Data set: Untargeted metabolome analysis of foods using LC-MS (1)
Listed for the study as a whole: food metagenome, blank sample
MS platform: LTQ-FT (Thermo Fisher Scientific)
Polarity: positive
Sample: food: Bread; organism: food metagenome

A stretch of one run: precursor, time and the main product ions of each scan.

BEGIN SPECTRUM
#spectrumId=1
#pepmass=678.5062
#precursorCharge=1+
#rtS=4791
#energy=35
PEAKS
365.2675|39
496.5231|75
515.4150|16
523.4392|77
539.2383|42
564.1400|100
659.8366|55
660.4839|39
END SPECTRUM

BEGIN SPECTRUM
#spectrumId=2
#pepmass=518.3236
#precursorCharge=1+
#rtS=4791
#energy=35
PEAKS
183.9885|22
500.3839|100
501.3950|36
END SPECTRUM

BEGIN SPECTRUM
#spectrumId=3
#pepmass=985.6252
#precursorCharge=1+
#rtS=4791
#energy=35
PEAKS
450.4781|26
468.3119|69
482.3923|5
500.4922|37
518.3442|100
532.3535|7
571.3574|9
621.1962|10
926.7699|5
END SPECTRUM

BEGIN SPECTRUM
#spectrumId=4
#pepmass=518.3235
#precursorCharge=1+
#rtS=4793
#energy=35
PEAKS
184.0609|17
500.3500|100
END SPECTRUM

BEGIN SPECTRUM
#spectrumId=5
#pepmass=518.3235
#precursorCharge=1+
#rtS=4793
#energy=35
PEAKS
184.0203|20
500.3690|100
501.3759|40
END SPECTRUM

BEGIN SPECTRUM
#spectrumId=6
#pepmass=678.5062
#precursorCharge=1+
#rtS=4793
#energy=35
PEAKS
303.2645|12
363.3146|35
365.3785|42
366.1681|58
422.2667|14
440.5175|7
443.1032|49
450.3925|86
468.0212|18
473.4976|13
478.5574|13
496.0035|78
496.7357|7
537.1044|22
538.2885|69
539.0458|29
561.3273|8
573.5631|33
623.8884|19
650.7740|14
660.0563|100
660.8300|22
END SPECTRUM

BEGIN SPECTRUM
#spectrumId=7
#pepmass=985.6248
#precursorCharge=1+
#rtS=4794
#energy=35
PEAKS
450.3630|25
468.3693|63
500.4588|35
518.3833|100
532.4245|6
571.3180|6
621.2997|9
926.5681|4
END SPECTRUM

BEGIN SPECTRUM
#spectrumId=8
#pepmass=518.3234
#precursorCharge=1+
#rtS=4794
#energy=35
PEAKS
183.9830|19
500.4500|100
END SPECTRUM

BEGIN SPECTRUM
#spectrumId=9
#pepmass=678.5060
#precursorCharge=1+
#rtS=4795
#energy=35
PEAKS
303.9810|15
306.9161|10
314.3732|13
366.4190|10
378.6594|30
383.2191|10
450.3003|25
468.4398|10
478.4194|18
495.3014|9
496.3953|55
518.1241|35
521.5378|35
537.3889|10
539.1625|100
570.4063|13
596.5316|12
601.7923|8
641.6371|28
647.3140|9
659.8547|41
660.8307|55
END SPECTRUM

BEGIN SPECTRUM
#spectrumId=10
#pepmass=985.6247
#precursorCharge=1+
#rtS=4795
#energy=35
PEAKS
450.5042|19
468.3785|85
482.3939|6
500.4221|53
518.4006|100
532.3438|9
571.3145|10
621.4335|10
926.5363|6
949.9360|3
END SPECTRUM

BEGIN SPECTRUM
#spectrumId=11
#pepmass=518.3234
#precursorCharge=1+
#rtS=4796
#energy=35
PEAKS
184.0959|18
500.4551|100
END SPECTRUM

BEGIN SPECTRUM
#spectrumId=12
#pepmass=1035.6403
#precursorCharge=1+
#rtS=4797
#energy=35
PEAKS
500.4257|35
517.8757|11
518.4773|100
532.3270|9
621.2657|9
END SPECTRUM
